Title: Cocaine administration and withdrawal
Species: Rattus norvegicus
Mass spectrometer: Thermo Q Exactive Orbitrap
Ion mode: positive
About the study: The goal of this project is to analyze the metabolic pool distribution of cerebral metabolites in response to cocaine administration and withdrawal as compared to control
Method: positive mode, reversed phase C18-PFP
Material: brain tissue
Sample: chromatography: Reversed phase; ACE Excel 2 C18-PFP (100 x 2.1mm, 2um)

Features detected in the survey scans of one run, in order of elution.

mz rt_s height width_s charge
250.8 31 7.0e4 3 -
249.9 31 5.1e4 4 -
231.0 31 3.5e4 4 -
252.7 31 3.0e4 3 -
178.2 32 6.8e4 2 -
308.3 32 5.9e4 4 -
262.8 32 5.1e4 3 -
254.8 32 4.4e4 4 -
445.8 32 3.7e4 3 -
514.3 32 3.5e4 4 -
513.2 32 3.1e4 4 -
381.0 32 3.0e4 3 -
517.6 32 3.0e4 5 -
248.9 32 6.8e4 4 -
401.6 32 5.7e4 4 -
303.9 32 5.6e4 3 -
438.1 32 3.3e4 3 -
501.8 32 3.2e4 4 -
615.4 32 3.1e4 3 -
444.9 32 2.8e4 4 -
424.8 32 2.7e4 5 -
400.5 33 1.1e5 3 -
120.3 33 5.2e4 3 -
251.2 33 5.2e4 3 -
516.0 33 4.9e4 3 -
474.1 33 3.3e4 3 -
348.5 33 3.3e4 3 -
262.0 33 3.2e4 3 -
403.7 33 3.1e4 3 -
596.0 33 3.1e4 3 -
190.1 33 3.0e4 3 -
288.9 33 2.7e4 4 -
194.8 33 9.3e4 4 -
184.3 33 8.1e4 4 -
402.6 33 6.8e4 4 -
305.7 33 6.2e4 2 -
247.9 33 6.0e4 3 -
286.7 33 5.3e4 3 -
161.1 33 5.3e4 5 -
466.9 33 4.6e4 4 -
